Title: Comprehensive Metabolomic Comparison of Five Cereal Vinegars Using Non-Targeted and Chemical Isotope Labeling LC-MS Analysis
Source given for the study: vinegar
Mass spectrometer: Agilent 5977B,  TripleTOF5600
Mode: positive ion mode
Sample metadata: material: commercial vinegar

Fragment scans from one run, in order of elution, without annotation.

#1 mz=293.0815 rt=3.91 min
picco 56.967 int. 28; picco 85.026 int. 23; picco 91.056 int. 100;
picco 111.037 int. 39; picco 114.051 int. 13; picco 129.053 int. 98;
picco 147.055 int. 30; picco 172.870 int. 32; picco 173.074 int. 65;
picco 213.068 int. 18; picco 229.073 int. 37

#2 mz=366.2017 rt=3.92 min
picco 72.080 int. 14; picco 103.057 int. 5; picco 120.081 int. 100;
picco 219.148 int. 55; picco 247.137 int. 21

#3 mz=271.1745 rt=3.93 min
picco 54.948 int. 13; picco 56.967 int. 3; picco 70.068 int. 64;
picco 86.096 int. 17; picco 112.086 int. 10; picco 179.005 int. 18;
picco 228.176 int. 34; picco 271.173 int. 100

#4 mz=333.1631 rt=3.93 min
picco 117.058 int. 14; picco 137.059 int. 23; picco 143.072 int. 89;
picco 144.075 int. 12; picco 144.087 int. 12; picco 155.062 int. 16;
picco 158.095 int. 67; picco 159.099 int. 100; picco 167.069 int. 17;
picco 168.079 int. 17; picco 186.107 int. 27; picco 186.115 int. 14;
picco 213.061 int. 19; picco 316.134 int. 18

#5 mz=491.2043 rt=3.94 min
picco 120.077 int. 11; picco 120.086 int. 5; picco 198.093 int. 21;
picco 329.164 int. 9; picco 360.060 int. 9; picco 361.153 int. 9;
picco 407.161 int. 100; picco 437.182 int. 13; picco 455.166 int. 41

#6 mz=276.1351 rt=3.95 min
picco 55.936 int. 11; picco 56.053 int. 11; picco 72.935 int. 8;
picco 83.061 int. 100; picco 91.056 int. 5; picco 96.049 int. 9;
picco 100.931 int. 5; picco 114.947 int. 10; picco 120.057 int. 21;
picco 120.086 int. 47

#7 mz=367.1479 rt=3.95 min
picco 72.079 int. 6; picco 120.083 int. 13; picco 121.085 int. 8;
picco 136.073 int. 3; picco 158.980 int. 8; picco 158.988 int. 7;
picco 203.019 int. 2; picco 205.097 int. 2; picco 220.162 int. 15;
picco 230.997 int. 4; picco 249.019 int. 6; picco 367.149 int. 100

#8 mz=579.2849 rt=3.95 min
picco 223.067 int. 26; picco 265.107 int. 39; picco 293.122 int. 26;
picco 295.124 int. 68; picco 309.167 int. 36; picco 406.186 int. 100;
picco 418.210 int. 35; picco 495.245 int. 38; picco 507.255 int. 39;
picco 525.241 int. 43; picco 525.256 int. 63; picco 543.188 int. 24;
picco 561.283 int. 57; picco 579.281 int. 54

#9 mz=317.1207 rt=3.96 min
picco 60.048 int. 9; picco 70.066 int. 15; picco 86.100 int. 11;
picco 87.100 int. 12; picco 114.996 int. 10; picco 116.073 int. 14;
picco 117.076 int. 12; picco 129.102 int. 7; picco 168.069 int. 12;
picco 173.124 int. 21; picco 174.127 int. 24; picco 253.088 int. 11;
picco 299.102 int. 12; picco 317.123 int. 100

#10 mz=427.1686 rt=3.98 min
picco 120.074 int. 14; picco 150.091 int. 6; picco 171.077 int. 20;
picco 198.097 int. 18; picco 201.091 int. 7; picco 296.067 int. 5;
picco 297.147 int. 16; picco 314.061 int. 6; picco 314.080 int. 11;
picco 337.135 int. 6; picco 343.156 int. 30; picco 343.170 int. 35;
picco 373.182 int. 27; picco 427.171 int. 100

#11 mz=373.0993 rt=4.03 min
picco 73.049 int. 28; picco 84.081 int. 13; picco 86.098 int. 18;
picco 208.993 int. 11; picco 224.930 int. 34; picco 250.972 int. 19;
picco 252.959 int. 90; picco 265.018 int. 19; picco 266.996 int. 21;
picco 267.013 int. 18; picco 267.997 int. 31; picco 268.995 int. 100;
picco 283.051 int. 27; picco 357.061 int. 32

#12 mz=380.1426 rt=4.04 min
picco 72.079 int. 3; picco 151.086 int. 7; picco 156.024 int. 24;
picco 159.103 int. 2; picco 219.104 int. 16; picco 247.096 int. 3;
picco 247.110 int. 15; picco 248.079 int. 19; picco 290.150 int. 5;
picco 294.996 int. 7; picco 296.170 int. 2; picco 362.138 int. 3;
picco 380.139 int. 100

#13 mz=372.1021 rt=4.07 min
picco 73.047 int. 31; picco 74.051 int. 16; picco 248.990 int. 13;
picco 249.987 int. 25; picco 250.970 int. 22; picco 251.969 int. 44;
picco 265.011 int. 15; picco 266.990 int. 21; picco 267.005 int. 22;
picco 268.004 int. 100; picco 281.044 int. 18; picco 282.055 int. 22;
picco 355.099 int. 13; picco 356.068 int. 32

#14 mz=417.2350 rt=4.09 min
picco 69.071 int. 4; picco 72.083 int. 13; picco 86.098 int. 52;
picco 127.087 int. 8; picco 142.087 int. 23; picco 169.099 int. 8;
picco 187.108 int. 100; picco 203.139 int. 49; picco 215.101 int. 48;
picco 300.196 int. 5; picco 328.185 int. 12

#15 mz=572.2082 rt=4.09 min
picco 150.059 int. 12; picco 194.047 int. 16; picco 251.105 int. 21;
picco 277.118 int. 14; picco 295.090 int. 17; picco 295.103 int. 12;
picco 323.091 int. 27; picco 371.116 int. 14; picco 470.158 int. 24;
picco 488.150 int. 25; picco 488.170 int. 100; picco 518.185 int. 56;
picco 536.190 int. 33; picco 554.195 int. 31

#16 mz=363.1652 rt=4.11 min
picco 98.974 int. 4; picco 113.021 int. 11; picco 132.070 int. 5;
picco 149.018 int. 10; picco 160.049 int. 9; picco 178.071 int. 5;
picco 201.004 int. 4; picco 204.079 int. 12; picco 232.065 int. 32;
picco 232.081 int. 4; picco 250.081 int. 74; picco 261.032 int. 7;
picco 303.143 int. 9; picco 363.161 int. 100

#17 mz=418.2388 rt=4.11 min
picco 72.084 int. 21; picco 86.098 int. 57; picco 110.074 int. 16;
picco 127.090 int. 12; picco 142.093 int. 15; picco 156.079 int. 23;
picco 170.081 int. 18; picco 187.107 int. 100; picco 188.113 int. 79;
picco 203.138 int. 51; picco 204.149 int. 30; picco 215.104 int. 35;
picco 216.104 int. 38; picco 329.186 int. 30

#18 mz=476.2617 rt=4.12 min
picco 70.066 int. 6; picco 127.089 int. 3; picco 140.086 int. 3;
picco 169.108 int. 12; picco 197.103 int. 6; picco 214.127 int. 2;
picco 249.138 int. 2; picco 263.126 int. 3; picco 312.170 int. 3;
picco 329.202 int. 11; picco 400.191 int. 2; picco 459.229 int. 9;
picco 459.249 int. 8; picco 476.260 int. 100

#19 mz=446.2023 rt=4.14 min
picco 72.082 int. 10; picco 116.030 int. 6; picco 157.130 int. 36;
picco 158.098 int. 100; picco 168.087 int. 15; picco 185.111 int. 31;
picco 196.079 int. 16; picco 227.064 int. 47; picco 255.057 int. 64;
picco 299.153 int. 10; picco 341.156 int. 10; picco 354.136 int. 32;
picco 411.169 int. 46; picco 446.206 int. 96

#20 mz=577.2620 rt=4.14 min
picco 119.054 int. 4; picco 129.066 int. 9; picco 136.077 int. 52;
picco 212.105 int. 5; picco 222.075 int. 22; picco 229.160 int. 34;
picco 239.095 int. 12; picco 239.106 int. 6; picco 240.092 int. 38;
picco 240.106 int. 6; picco 263.140 int. 24; picco 311.161 int. 79;
picco 339.158 int. 100; picco 577.270 int. 72

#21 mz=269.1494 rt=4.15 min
picco 54.991 int. 7; picco 56.967 int. 16; picco 56.975 int. 7;
picco 58.070 int. 13; picco 82.983 int. 43; picco 84.958 int. 11;
picco 98.972 int. 9; picco 110.068 int. 10; picco 112.993 int. 35;
picco 131.000 int. 100; picco 137.059 int. 11; picco 164.105 int. 8;
picco 176.998 int. 44; picco 177.010 int. 12

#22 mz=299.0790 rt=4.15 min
picco 73.049 int. 26; picco 156.140 int. 39; picco 176.983 int. 46;
picco 178.992 int. 13; picco 179.007 int. 4; picco 180.999 int. 19;
picco 192.998 int. 18; picco 209.028 int. 16; picco 209.093 int. 23;
picco 250.987 int. 100; picco 267.014 int. 36; picco 267.030 int. 21;
picco 281.052 int. 48; picco 283.046 int. 80

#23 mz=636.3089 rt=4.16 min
picco 185.164 int. 16; picco 223.064 int. 18; picco 251.057 int. 42;
picco 251.072 int. 33; picco 271.098 int. 25; picco 281.077 int. 35;
picco 299.088 int. 26; picco 350.135 int. 17; picco 380.140 int. 47;
picco 394.158 int. 18; picco 552.268 int. 42; picco 582.263 int. 36;
picco 582.290 int. 22; picco 618.293 int. 100

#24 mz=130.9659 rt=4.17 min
picco 51.025 int. 17; picco 55.935 int. 20; picco 55.941 int. 13;
picco 56.968 int. 96; picco 71.931 int. 100; picco 71.955 int. 25;
picco 72.936 int. 88; picco 72.942 int. 55; picco 73.046 int. 15;
picco 77.038 int. 33; picco 84.043 int. 22; picco 89.944 int. 28;
picco 112.984 int. 19; picco 128.045 int. 27

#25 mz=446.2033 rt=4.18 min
picco 70.064 int. 7; picco 73.049 int. 20; picco 158.090 int. 20;
picco 158.102 int. 44; picco 255.058 int. 100; picco 296.103 int. 27;
picco 354.133 int. 88

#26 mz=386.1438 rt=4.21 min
picco 86.103 int. 7; picco 130.064 int. 34; picco 158.094 int. 53;
picco 196.136 int. 47; picco 214.142 int. 100; picco 240.057 int. 23;
picco 254.073 int. 35; picco 266.084 int. 9; picco 312.096 int. 26

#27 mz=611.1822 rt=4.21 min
picco 73.050 int. 23; picco 221.082 int. 8; picco 221.093 int. 18;
picco 266.998 int. 27; picco 267.992 int. 20; picco 282.057 int. 14;
picco 355.080 int. 54; picco 356.077 int. 100; picco 386.125 int. 21;
picco 401.994 int. 44; picco 578.113 int. 13; picco 593.226 int. 13;
picco 594.180 int. 20; picco 611.174 int. 71

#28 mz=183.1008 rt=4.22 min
picco 51.944 int. 7; picco 55.935 int. 31; picco 55.941 int. 9;
picco 56.944 int. 100; picco 71.930 int. 10; picco 72.937 int. 14;
picco 77.039 int. 12; picco 80.945 int. 9; picco 90.904 int. 14;
picco 96.939 int. 9; picco 97.965 int. 22; picco 98.981 int. 9;
picco 100.935 int. 22; picco 115.051 int. 28

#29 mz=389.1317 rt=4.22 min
picco 73.048 int. 45; picco 181.065 int. 7; picco 207.032 int. 56;
picco 215.066 int. 28; picco 243.053 int. 8; picco 250.924 int. 23;
picco 250.951 int. 61; picco 251.959 int. 31; picco 267.011 int. 24;
picco 267.998 int. 79; picco 299.094 int. 8; picco 356.074 int. 100

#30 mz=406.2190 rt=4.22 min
picco 56.049 int. 5; picco 69.071 int. 18; picco 86.098 int. 74;
picco 146.083 int. 26; picco 156.066 int. 9; picco 233.142 int. 100;
picco 269.153 int. 12

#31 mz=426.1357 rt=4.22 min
picco 86.098 int. 16; picco 120.013 int. 18; picco 151.985 int. 40;
picco 153.990 int. 7; picco 158.116 int. 55; picco 158.130 int. 11;
picco 241.035 int. 100; picco 426.139 int. 17

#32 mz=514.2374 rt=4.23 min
picco 165.070 int. 16; picco 221.130 int. 99; picco 249.116 int. 34;
picco 251.137 int. 41; picco 261.127 int. 33; picco 269.143 int. 69;
picco 279.133 int. 20; picco 373.169 int. 30; picco 430.154 int. 20;
picco 430.197 int. 100; picco 442.194 int. 48; picco 460.206 int. 32;
picco 460.222 int. 18; picco 478.174 int. 21

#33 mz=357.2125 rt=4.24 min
picco 70.067 int. 92; picco 73.050 int. 23; picco 87.048 int. 34;
picco 115.040 int. 34; picco 141.100 int. 63; picco 143.123 int. 25;
picco 158.999 int. 53; picco 161.098 int. 27; picco 169.070 int. 21;
picco 169.096 int. 82; picco 177.002 int. 21; picco 177.054 int. 60;
picco 183.087 int. 100; picco 226.120 int. 48

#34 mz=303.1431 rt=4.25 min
picco 84.959 int. 18; picco 137.062 int. 67; picco 171.097 int. 100

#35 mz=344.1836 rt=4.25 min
picco 79.056 int. 7; picco 86.101 int. 15; picco 87.059 int. 15;
picco 101.023 int. 12; picco 102.059 int. 20; picco 138.096 int. 33;
picco 146.976 int. 10; picco 152.063 int. 20; picco 156.127 int. 10;
picco 197.121 int. 11; picco 201.109 int. 17; picco 326.167 int. 100;
picco 327.058 int. 14; picco 327.077 int. 43

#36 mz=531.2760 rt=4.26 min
picco 127.085 int. 18; picco 130.056 int. 15; picco 147.069 int. 17;
picco 187.074 int. 17; picco 187.106 int. 100; picco 204.094 int. 52;
picco 215.100 int. 84; picco 298.182 int. 49; picco 317.173 int. 17;
picco 328.184 int. 63; picco 447.207 int. 27

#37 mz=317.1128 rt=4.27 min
picco 70.066 int. 9; picco 86.099 int. 16; picco 154.068 int. 20;
picco 167.062 int. 8; picco 173.130 int. 14; picco 181.070 int. 21;
picco 182.081 int. 51; picco 197.073 int. 57; picco 198.084 int. 9;
picco 211.089 int. 100; picco 222.072 int. 9; picco 239.091 int. 18;
picco 253.095 int. 8; picco 299.097 int. 44

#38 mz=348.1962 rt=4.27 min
picco 55.060 int. 12; picco 72.082 int. 95; picco 130.090 int. 12;
picco 133.030 int. 6; picco 148.096 int. 5; picco 150.059 int. 17;
picco 155.078 int. 9; picco 171.148 int. 100; picco 173.126 int. 27;
picco 180.097 int. 7; picco 199.146 int. 29; picco 239.150 int. 5;
picco 249.126 int. 41; picco 288.099 int. 9

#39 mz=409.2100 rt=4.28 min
picco 86.098 int. 27; picco 141.101 int. 31; picco 155.118 int. 26;
picco 156.078 int. 44; picco 183.112 int. 40; picco 188.068 int. 15;
picco 200.138 int. 82; picco 230.082 int. 25; picco 230.133 int. 25;
picco 247.108 int. 60; picco 325.191 int. 100; picco 355.185 int. 17;
picco 373.231 int. 15; picco 409.204 int. 34

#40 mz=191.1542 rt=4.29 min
picco 93.054 int. 2; picco 98.980 int. 6; picco 98.985 int. 3;
picco 108.073 int. 2; picco 109.077 int. 5; picco 121.078 int. 9;
picco 137.107 int. 4; picco 149.106 int. 44; picco 150.116 int. 15;
picco 161.096 int. 3; picco 191.152 int. 100

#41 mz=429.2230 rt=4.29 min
picco 70.067 int. 5; picco 86.100 int. 4; picco 169.131 int. 3;
picco 183.149 int. 5; picco 197.127 int. 10; picco 211.149 int. 7;
picco 217.163 int. 3; picco 222.109 int. 3; picco 267.164 int. 4;
picco 309.177 int. 2; picco 341.022 int. 8; picco 365.035 int. 16;
picco 429.221 int. 100

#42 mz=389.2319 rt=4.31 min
picco 139.981 int. 14; picco 155.969 int. 13; picco 239.981 int. 11;
picco 251.971 int. 17; picco 266.994 int. 21; picco 267.004 int. 23;
picco 279.034 int. 26; picco 281.055 int. 12; picco 282.048 int. 15;
picco 297.061 int. 21; picco 298.060 int. 19; picco 323.063 int. 14;
picco 356.076 int. 34; picco 371.090 int. 100

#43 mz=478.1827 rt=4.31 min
picco 192.066 int. 55; picco 198.101 int. 22; picco 231.114 int. 29;
picco 249.139 int. 15; picco 249.162 int. 35; picco 279.189 int. 16;
picco 317.178 int. 25; picco 340.078 int. 23; picco 344.123 int. 29;
picco 394.196 int. 19; picco 394.227 int. 100; picco 424.230 int. 36;
picco 424.248 int. 52; picco 460.172 int. 27

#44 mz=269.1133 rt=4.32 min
picco 56.970 int. 15; picco 117.057 int. 14; picco 117.069 int. 14;
picco 118.067 int. 14; picco 131.000 int. 100; picco 132.079 int. 20;
picco 134.098 int. 92; picco 160.079 int. 24; picco 161.107 int. 27;
picco 165.012 int. 11; picco 177.006 int. 60; picco 178.086 int. 97;
picco 205.093 int. 69; picco 209.027 int. 9

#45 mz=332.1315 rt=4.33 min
picco 115.059 int. 4; picco 169.075 int. 52; picco 170.078 int. 97;
picco 241.098 int. 7; picco 242.098 int. 12; picco 272.115 int. 12;
picco 286.132 int. 4; picco 332.132 int. 100

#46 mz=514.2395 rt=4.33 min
picco 136.075 int. 14; picco 138.058 int. 9; picco 143.120 int. 8;
picco 171.117 int. 9; picco 221.126 int. 100; picco 233.124 int. 12;
picco 249.122 int. 30; picco 251.141 int. 21; picco 269.145 int. 44;
picco 269.163 int. 8; picco 297.139 int. 21; picco 430.192 int. 87;
picco 442.195 int. 16; picco 460.204 int. 36

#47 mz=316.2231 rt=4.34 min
picco 55.057 int. 14; picco 70.068 int. 5; picco 72.083 int. 100;
picco 86.098 int. 5; picco 116.070 int. 11; picco 171.148 int. 69;
picco 173.128 int. 16; picco 199.144 int. 21; picco 217.154 int. 20

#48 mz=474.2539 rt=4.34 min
picco 72.082 int. 52; picco 86.096 int. 41; picco 127.049 int. 42;
picco 164.100 int. 52; picco 203.137 int. 41; picco 213.167 int. 17;
picco 272.123 int. 38; picco 272.135 int. 48; picco 286.135 int. 26;
picco 313.097 int. 27; picco 339.204 int. 21; picco 385.220 int. 23;
picco 426.177 int. 100; picco 456.254 int. 17

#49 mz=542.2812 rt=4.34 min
picco 70.067 int. 22; picco 86.096 int. 10; picco 157.094 int. 8;
picco 167.084 int. 15; picco 183.148 int. 41; picco 211.143 int. 29;
picco 261.144 int. 9; picco 298.065 int. 6; picco 358.195 int. 100;
picco 367.222 int. 16; picco 445.220 int. 8; picco 445.245 int. 8;
picco 524.236 int. 14

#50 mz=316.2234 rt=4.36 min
picco 55.057 int. 13; picco 72.083 int. 100; picco 116.071 int. 6;
picco 171.148 int. 63; picco 173.127 int. 7; picco 199.143 int. 18;
picco 217.153 int. 11

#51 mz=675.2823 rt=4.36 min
picco 148.061 int. 21; picco 199.071 int. 60; picco 217.081 int. 60;
picco 235.091 int. 60; picco 286.108 int. 30; picco 304.113 int. 21;
picco 312.156 int. 36; picco 423.188 int. 63; picco 441.191 int. 24;
picco 441.212 int. 23; picco 510.219 int. 28; picco 528.229 int. 100;
picco 657.277 int. 39; picco 675.287 int. 91

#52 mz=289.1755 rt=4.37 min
picco 55.059 int. 11; picco 56.052 int. 5; picco 84.083 int. 58;
picco 130.087 int. 100; picco 243.178 int. 6

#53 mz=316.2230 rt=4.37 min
picco 55.058 int. 15; picco 72.083 int. 100; picco 171.150 int. 66;
picco 173.129 int. 6; picco 199.146 int. 18; picco 217.155 int. 13

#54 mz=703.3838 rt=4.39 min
picco 86.098 int. 11; picco 148.053 int. 4; picco 148.065 int. 9;
picco 171.111 int. 8; picco 182.075 int. 11; picco 235.097 int. 17;
picco 245.186 int. 100; picco 352.179 int. 7; picco 441.208 int. 10;
picco 459.207 int. 51; picco 685.285 int. 12

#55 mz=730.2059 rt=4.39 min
picco 355.072 int. 39; picco 431.106 int. 5; picco 486.166 int. 17;
picco 506.084 int. 52; picco 523.119 int. 23; picco 553.129 int. 24;
picco 583.174 int. 6; picco 700.197 int. 42; picco 712.175 int. 67;
picco 712.235 int. 27; picco 730.197 int. 100

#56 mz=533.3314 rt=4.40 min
picco 86.098 int. 4; picco 130.090 int. 14; picco 187.105 int. 25;
picco 245.184 int. 14; picco 289.153 int. 100; picco 289.185 int. 8;
picco 329.191 int. 11; picco 400.231 int. 6

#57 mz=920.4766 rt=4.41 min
picco 235.092 int. 12; picco 236.092 int. 8; picco 423.180 int. 12;
picco 424.197 int. 14; picco 441.186 int. 17; picco 528.227 int. 20;
picco 528.246 int. 11; picco 529.211 int. 12; picco 529.241 int. 17;
picco 657.279 int. 17; picco 658.279 int. 9; picco 675.286 int. 54;
picco 676.280 int. 100; picco 920.473 int. 9

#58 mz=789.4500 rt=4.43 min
picco 255.102 int. 22; picco 386.181 int. 9; picco 386.212 int. 9;
picco 388.223 int. 22; picco 450.131 int. 10; picco 455.274 int. 10;
picco 455.298 int. 17; picco 499.305 int. 10; picco 501.280 int. 13;
picco 501.318 int. 13; picco 544.270 int. 15; picco 545.270 int. 66;
picco 545.294 int. 100; picco 697.224 int. 9

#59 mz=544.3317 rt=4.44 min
picco 86.099 int. 14; picco 86.110 int. 5; picco 116.071 int. 20;
picco 157.133 int. 16; picco 185.135 int. 10; picco 187.108 int. 4;
picco 245.187 int. 100; picco 251.140 int. 11; picco 300.200 int. 9;
picco 429.172 int. 5; picco 429.205 int. 8; picco 452.120 int. 5;
picco 460.217 int. 7; picco 544.338 int. 26

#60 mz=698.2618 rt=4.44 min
picco 374.091 int. 2; picco 435.187 int. 5; picco 453.195 int. 1;
picco 464.184 int. 1; picco 539.234 int. 5; picco 569.221 int. 13;
picco 569.250 int. 3; picco 680.264 int. 8; picco 698.253 int. 100

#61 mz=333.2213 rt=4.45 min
picco 69.069 int. 12; picco 74.062 int. 12; picco 86.097 int. 32;
picco 98.990 int. 17; picco 101.070 int. 12; picco 169.075 int. 21;
picco 170.077 int. 26; picco 171.078 int. 15; picco 172.859 int. 14;
picco 187.145 int. 35; picco 188.147 int. 100; picco 216.145 int. 11;
picco 241.012 int. 17; picco 243.105 int. 19

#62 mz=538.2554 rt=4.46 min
picco 136.075 int. 90; picco 148.070 int. 47; picco 207.027 int. 100;
picco 245.187 int. 59; picco 261.135 int. 23; picco 265.025 int. 31;
picco 278.110 int. 84; picco 281.042 int. 88; picco 283.050 int. 100;
picco 326.979 int. 79; picco 340.188 int. 41; picco 376.112 int. 28;
picco 505.109 int. 45; picco 538.261 int. 35

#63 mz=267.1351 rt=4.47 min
picco 77.036 int. 5; picco 96.046 int. 27; picco 108.046 int. 5;
picco 136.039 int. 15; picco 149.060 int. 8; picco 154.072 int. 4;
picco 154.084 int. 13; picco 221.125 int. 100; picco 267.134 int. 62

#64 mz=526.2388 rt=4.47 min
picco 120.079 int. 14; picco 198.087 int. 20; picco 228.105 int. 25;
picco 264.123 int. 46; picco 299.136 int. 74; picco 327.122 int. 37;
picco 329.165 int. 26; picco 341.027 int. 15; picco 347.156 int. 59;
picco 393.163 int. 12; picco 442.193 int. 100; picco 472.222 int. 49;
picco 490.190 int. 18; picco 490.224 int. 27

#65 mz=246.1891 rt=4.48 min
picco 56.058 int. 4; picco 56.971 int. 7; picco 69.071 int. 13;
picco 69.077 int. 17; picco 70.075 int. 24; picco 86.098 int. 100;
picco 87.102 int. 79; picco 136.071 int. 5

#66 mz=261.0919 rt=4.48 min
picco 82.980 int. 4; picco 115.056 int. 29; picco 116.063 int. 7;
picco 130.068 int. 8; picco 131.003 int. 8; picco 140.053 int. 5;
picco 142.068 int. 40; picco 170.060 int. 100; picco 171.078 int. 9;
picco 188.066 int. 32

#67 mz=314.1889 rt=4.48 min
picco 69.073 int. 11; picco 84.046 int. 42; picco 86.098 int. 59;
picco 90.057 int. 13; picco 129.069 int. 47; picco 167.084 int. 5;
picco 169.136 int. 10; picco 197.130 int. 100

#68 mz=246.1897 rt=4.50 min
picco 69.073 int. 34; picco 70.076 int. 11; picco 86.097 int. 100;
picco 87.097 int. 20; picco 87.103 int. 24; picco 130.065 int. 20

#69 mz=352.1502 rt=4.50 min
picco 86.099 int. 28; picco 119.049 int. 23; picco 120.083 int. 33;
picco 136.074 int. 35; picco 143.119 int. 24; picco 159.072 int. 23;
picco 166.083 int. 35; picco 171.114 int. 13; picco 181.057 int. 13;
picco 182.084 int. 31; picco 188.064 int. 11; picco 195.078 int. 20;
picco 239.096 int. 100; picco 334.166 int. 15

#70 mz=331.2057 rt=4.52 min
picco 70.067 int. 7; picco 71.070 int. 4; picco 168.071 int. 11;
picco 169.076 int. 100; picco 197.128 int. 6; picco 241.098 int. 14

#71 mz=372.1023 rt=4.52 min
picco 73.048 int. 33; picco 74.048 int. 13; picco 249.983 int. 19;
picco 249.996 int. 23; picco 250.967 int. 21; picco 251.969 int. 49;
picco 266.017 int. 15; picco 267.004 int. 42; picco 268.000 int. 100;
picco 269.977 int. 17; picco 282.057 int. 36; picco 356.061 int. 31;
picco 356.074 int. 36; picco 356.082 int. 22

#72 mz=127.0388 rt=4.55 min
picco 50.020 int. 15; picco 51.028 int. 23; picco 52.031 int. 15;
picco 53.004 int. 12; picco 53.042 int. 68; picco 53.940 int. 12;
picco 55.020 int. 20; picco 55.061 int. 8; picco 67.058 int. 13;
picco 67.995 int. 4; picco 81.036 int. 100; picco 109.035 int. 30;
picco 127.037 int. 96

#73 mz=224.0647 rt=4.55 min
picco 73.050 int. 8; picco 77.045 int. 7; picco 96.936 int. 6;
picco 119.993 int. 8; picco 136.933 int. 5; picco 160.960 int. 5;
picco 161.952 int. 5; picco 163.969 int. 11; picco 176.982 int. 7;
picco 190.023 int. 10; picco 190.990 int. 6; picco 192.001 int. 100;
picco 207.029 int. 17; picco 208.031 int. 89

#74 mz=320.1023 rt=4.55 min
picco 56.970 int. 15; picco 84.961 int. 7; picco 108.015 int. 6;
picco 112.991 int. 9; picco 120.082 int. 10; picco 126.027 int. 8;
picco 138.024 int. 24; picco 156.033 int. 100; picco 174.033 int. 8;
picco 182.049 int. 6; picco 200.062 int. 24; picco 228.051 int. 71;
picco 246.064 int. 9; picco 248.086 int. 15

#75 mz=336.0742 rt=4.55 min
picco 126.001 int. 23; picco 144.011 int. 42; picco 166.087 int. 21;
picco 172.003 int. 32; picco 172.045 int. 22; picco 190.012 int. 23;
picco 216.029 int. 42; picco 218.051 int. 24; picco 232.023 int. 25;
picco 244.021 int. 58; picco 249.124 int. 26; picco 264.048 int. 100;
picco 283.043 int. 21; picco 318.199 int. 37

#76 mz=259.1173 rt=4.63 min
picco 55.057 int. 15; picco 56.965 int. 31; picco 73.068 int. 5;
picco 101.060 int. 12; picco 128.049 int. 13; picco 131.001 int. 100

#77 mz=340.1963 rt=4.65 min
picco 72.937 int. 11; picco 86.097 int. 8; picco 131.002 int. 5;
picco 138.090 int. 16; picco 143.982 int. 5; picco 155.043 int. 11;
picco 158.027 int. 100; picco 186.011 int. 6; picco 186.023 int. 6;
picco 200.084 int. 6; picco 227.060 int. 87

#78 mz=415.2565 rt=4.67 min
picco 70.067 int. 19; picco 173.131 int. 20; picco 215.138 int. 100

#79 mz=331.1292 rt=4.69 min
picco 168.071 int. 13; picco 169.075 int. 100; picco 241.094 int. 11;
picco 241.112 int. 4; picco 271.111 int. 6; picco 331.130 int. 65

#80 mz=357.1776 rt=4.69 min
picco 69.070 int. 16; picco 84.046 int. 60; picco 86.098 int. 43;
picco 87.048 int. 13; picco 124.038 int. 18; picco 132.102 int. 19;
picco 139.051 int. 15; picco 166.086 int. 21; picco 181.062 int. 44;
picco 183.111 int. 24; picco 226.081 int. 38; picco 291.055 int. 13;
picco 294.143 int. 100; picco 339.146 int. 37

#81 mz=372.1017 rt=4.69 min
picco 73.050 int. 43; picco 129.054 int. 8; picco 148.062 int. 11;
picco 197.129 int. 13; picco 249.985 int. 11; picco 250.967 int. 23;
picco 251.965 int. 46; picco 267.000 int. 39; picco 267.998 int. 100;
picco 281.056 int. 17; picco 282.051 int. 10; picco 286.004 int. 21;
picco 295.097 int. 11; picco 356.068 int. 49

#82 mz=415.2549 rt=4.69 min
picco 70.067 int. 27; picco 169.128 int. 5; picco 173.124 int. 11;
picco 203.109 int. 7; picco 215.136 int. 100; picco 229.144 int. 6

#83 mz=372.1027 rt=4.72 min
picco 73.049 int. 34; picco 147.072 int. 9; picco 178.964 int. 7;
picco 248.993 int. 29; picco 249.986 int. 7; picco 250.964 int. 12;
picco 250.982 int. 11; picco 251.962 int. 18; picco 251.980 int. 14;
picco 266.024 int. 19; picco 266.998 int. 31; picco 267.997 int. 100;
picco 282.046 int. 11; picco 356.076 int. 46

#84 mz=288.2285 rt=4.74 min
picco 56.056 int. 10; picco 67.056 int. 4; picco 84.084 int. 100;
picco 86.097 int. 13; picco 129.112 int. 14; picco 130.063 int. 10;
picco 167.914 int. 7; picco 271.198 int. 17

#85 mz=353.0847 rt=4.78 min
picco 57.075 int. 17; picco 131.003 int. 100; picco 144.083 int. 61;
picco 149.021 int. 28; picco 217.051 int. 33; picco 261.063 int. 59

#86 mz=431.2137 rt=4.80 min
picco 70.067 int. 25; picco 144.082 int. 11; picco 181.097 int. 9;
picco 217.094 int. 5; picco 229.153 int. 100; picco 254.106 int. 13;
picco 340.199 int. 7; picco 413.207 int. 25

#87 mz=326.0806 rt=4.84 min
picco 70.065 int. 40; picco 139.978 int. 14; picco 140.024 int. 13;
picco 171.993 int. 14; picco 182.984 int. 12; picco 185.002 int. 39;
picco 205.988 int. 12; picco 229.157 int. 42; picco 239.044 int. 17;
picco 239.054 int. 14; picco 241.063 int. 100; picco 257.065 int. 25;
picco 269.036 int. 15; picco 285.053 int. 69

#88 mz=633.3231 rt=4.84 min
picco 86.097 int. 9; picco 144.079 int. 17; picco 187.105 int. 44;
picco 203.135 int. 38; picco 203.154 int. 7; picco 215.070 int. 5;
picco 215.103 int. 51; picco 283.171 int. 5; picco 328.047 int. 13;
picco 328.176 int. 25; picco 328.192 int. 29; picco 399.210 int. 21;
picco 417.229 int. 100; picco 587.195 int. 8

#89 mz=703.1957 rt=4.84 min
picco 144.082 int. 31; picco 217.097 int. 4; picco 379.104 int. 3;
picco 487.119 int. 21; picco 703.191 int. 100

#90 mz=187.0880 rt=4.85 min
picco 55.940 int. 55; picco 56.051 int. 4; picco 56.944 int. 8;
picco 59.933 int. 17; picco 67.055 int. 18; picco 71.929 int. 14;
picco 72.048 int. 14; picco 72.938 int. 100; picco 77.044 int. 15;
picco 113.963 int. 33; picco 115.063 int. 6; picco 116.057 int. 24;
picco 130.061 int. 32; picco 169.080 int. 66

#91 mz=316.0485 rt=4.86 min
picco 70.065 int. 13; picco 86.094 int. 35; picco 116.074 int. 75;
picco 169.075 int. 7; picco 173.121 int. 15; picco 173.133 int. 5;
picco 182.980 int. 10; picco 221.035 int. 17; picco 239.044 int. 76;
picco 247.034 int. 39; picco 275.027 int. 100
